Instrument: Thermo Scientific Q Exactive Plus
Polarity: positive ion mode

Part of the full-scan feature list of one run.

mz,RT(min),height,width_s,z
121.101,13.11,5.2e5,4,-
519.328,13.11,5.2e5,5,-
161.132,13.11,5.0e5,3,-
545.345,13.11,5.0e5,7,-
501.318,13.11,4.9e5,5,-
93.070,13.11,4.9e5,4,-
81.070,13.11,4.8e5,2,-
783.575,13.12,2.4e6,3,-
355.263,13.12,1.9e6,2,-
529.381,13.12,1.4e6,5,2
507.368,13.12,1.4e6,6,2
87.285,13.12,1.0e6,3,-
284.294,13.12,7.4e5,5,-
658.436,13.12,6.5e5,6,1
498.855,13.12,6.1e5,4,-
672.488,13.13,1.3e6,7,1
600.431,13.15,2.8e6,5,1
417.296,13.15,1.9e6,6,1
399.358,13.15,1.3e6,4,-
463.341,13.15,1.3e6,9,2
374.267,13.15,1.1e6,2,-
485.355,13.15,1.1e6,6,2
512.342,13.16,4.1e6,5,1
394.277,13.16,1.9e6,3,1
301.216,13.16,5.6e5,5,-
454.292,13.17,1.5e6,3,1
584.399,13.17,1.2e6,6,1
325.237,13.17,7.7e5,3,-
441.329,13.17,7.1e5,6,2
474.248,13.17,6.2e5,2,-
111.522,13.19,6.3e5,30,-
496.339,13.20,2.0e6,4,1
311.167,13.20,1.0e6,3,-
466.351,13.20,6.0e5,3,-
365.320,13.20,5.7e5,3,-
426.357,13.21,1.9e6,3,1
330.336,13.21,6.6e5,4,1
536.371,13.21,6.0e5,4,2
468.368,13.23,2.0e6,3,1
415.320,13.23,1.1e6,3,1
746.524,13.23,6.7e5,12,-
514.357,13.23,5.9e5,5,2
316.321,13.23,4.7e5,5,-
331.284,13.25,1.5e6,3,-
672.415,13.25,1.3e6,3,1
677.370,13.25,1.0e6,3,1
291.195,13.25,9.8e5,4,-
99.014,13.25,9.5e5,21,-
276.159,13.25,8.6e5,2,-
272.222,13.25,6.8e5,5,-
438.306,13.25,5.6e5,2,-
492.345,13.25,5.0e5,6,2
470.332,13.27,6.3e5,4,2
584.362,13.28,7.7e5,4,1
275.123,13.29,1.5e6,3,-
556.403,13.29,8.4e5,6,1
476.274,13.29,6.9e5,3,-
598.415,13.29,5.6e5,5,1
452.372,13.29,4.7e5,4,-
196.151,13.31,1.1e6,3,-
627.431,13.31,6.3e5,6,1
425.373,13.31,5.6e5,3,-
737.500,13.31,4.8e5,8,1
255.232,13.32,4.0e6,3,1
556.368,13.32,3.8e6,5,1
732.545,13.32,3.4e6,7,1
512.378,13.32,1.8e6,4,1
237.221,13.32,8.9e5,3,-
624.442,13.32,6.5e5,6,2
334.274,13.32,5.8e5,3,-
715.519,13.32,5.8e5,7,1
368.188,13.32,4.7e5,3,-
296.146,13.33,2.1e6,3,2
602.428,13.33,6.7e5,5,2
104.107,13.33,6.6e5,4,-
523.298,13.33,5.7e5,2,-
468.352,13.34,2.6e6,3,1
366.285,13.34,1.2e6,2,-
410.311,13.34,9.2e5,3,-
322.258,13.34,8.7e5,2,-
580.415,13.34,8.5e5,5,2
498.282,13.34,7.8e5,4,1
454.336,13.34,5.6e5,3,-
424.326,13.36,4.1e6,3,1
380.300,13.36,3.3e6,3,1
643.141,13.36,2.3e6,3,1
621.159,13.36,1.8e6,3,1
363.274,13.36,1.0e6,2,-
558.402,13.36,8.0e5,6,2
429.282,13.36,6.5e5,3,-
213.185,13.36,5.1e5,4,-
454.388,13.37,1.2e6,3,1
385.256,13.37,7.5e5,3,-
336.274,13.37,6.7e5,4,-
365.320,13.37,5.5e5,4,-
687.167,13.37,5.4e5,3,-
319.248,13.37,4.9e5,4,-
536.388,13.38,8.7e5,5,2
358.367,13.38,6.9e5,6,1
303.232,13.38,6.0e5,4,-
